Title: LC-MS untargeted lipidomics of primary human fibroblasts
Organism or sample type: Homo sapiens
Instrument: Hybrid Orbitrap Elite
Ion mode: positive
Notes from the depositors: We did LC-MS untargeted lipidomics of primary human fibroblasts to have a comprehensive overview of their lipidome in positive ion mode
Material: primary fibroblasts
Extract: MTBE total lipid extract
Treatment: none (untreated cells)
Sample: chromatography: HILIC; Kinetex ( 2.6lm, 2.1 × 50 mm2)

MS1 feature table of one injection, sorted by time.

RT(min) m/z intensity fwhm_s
7.18 270.279 5.9e3 7
7.18 385.061 5.1e3 9
7.18 324.202 4.4e3 8
7.19 498.379 9.4e3 22
7.19 254.196 6.4e3 7
7.21 402.094 8.7e3 16
7.21 626.426 5.6e3 8
7.21 279.232 3.9e3 7
7.22 614.483 5.7e3 8
7.22 291.253 5.4e3 12
7.22 228.269 5.3e3 6
7.22 357.264 4.4e3 8
7.23 312.238 6.0e3 22
7.23 461.326 3.3e3 7
7.25 907.259 6.8e3 19
7.25 558.399 6.7e3 7
7.25 296.259 6.0e3 25
7.25 412.342 5.0e3 27
7.25 824.770 4.7e3 11
7.26 369.125 6.3e3 14
7.26 437.345 6.2e3 31
7.26 595.587 6.0e3 11
7.26 244.191 5.9e3 12
7.26 528.352 5.7e3 7
7.26 396.314 5.5e3 16
7.26 542.368 4.8e3 8
7.26 386.081 4.3e3 5
7.26 333.167 3.9e3 7
7.26 513.838 3.7e3 5
7.28 363.293 1.1e4 17
7.28 372.066 9.1e3 7
7.28 399.322 7.1e3 14
7.28 220.206 6.0e3 6
7.28 448.290 5.8e3 10
7.28 236.165 5.5e3 12
7.28 555.400 3.8e3 10
7.29 354.249 8.2e3 81
7.29 360.170 7.8e3 31
7.29 389.269 5.6e3 8
7.29 313.237 5.3e3 7
7.30 479.392 6.9e3 12
7.30 301.060 5.1e3 7
7.30 295.227 5.0e3 16
7.30 209.138 4.8e3 4
7.30 397.295 3.6e3 9
7.32 416.232 1.2e4 39
7.32 759.221 1.0e4 9
7.32 217.105 1.0e4 6
7.32 496.420 7.8e3 23
7.32 315.178 7.5e3 22
7.32 400.071 6.5e3 4
7.32 341.159 6.4e3 5
7.32 707.491 6.2e3 17
7.32 349.237 4.6e3 7
7.32 372.347 4.6e3 11
7.32 389.193 4.2e3 7
7.32 378.358 3.3e3 7
7.33 297.243 6.5e3 10
7.33 346.222 3.5e3 7
7.34 252.997 6.1e3 11
7.34 386.290 6.0e3 17
7.34 471.342 5.4e3 17
7.34 221.074 5.4e3 15
7.34 474.342 5.3e3 8
7.34 363.311 4.3e3 13
7.34 442.316 4.0e3 7
7.36 405.264 9.2e3 34
7.36 268.212 7.7e3 16
7.36 374.063 7.5e3 20
7.36 493.408 6.4e3 13
7.36 427.305 4.2e3 12
7.37 440.358 7.8e3 30
7.37 225.196 6.9e3 9
7.37 323.258 6.8e3 8
7.37 327.253 5.7e3 38
7.37 1503.265 4.3e3 12
7.37 213.149 3.3e3 6
7.39 252.181 7.0e3 15
7.39 554.441 6.4e3 7
7.39 448.290 6.2e3 9
7.39 469.363 5.8e3 26
7.39 283.175 4.5e3 8
7.39 342.300 4.3e3 8
7.40 724.534 5.3e3 16
7.40 1146.340 4.9e3 10
7.40 450.340 4.5e3 10
7.41 527.413 7.0e3 8
7.41 328.285 6.6e3 24
7.41 368.243 6.2e3 15
7.41 400.218 5.0e3 8
7.41 301.162 5.0e3 7
7.41 614.426 3.9e3 4
7.43 457.371 7.7e3 9
7.43 332.213 5.8e3 12
7.44 430.389 6.1e3 40
7.44 337.212 6.0e3 23
7.44 586.394 6.0e3 6
7.44 628.441 5.2e3 7
7.44 530.405 4.7e3 11
7.45 364.342 6.7e3 35
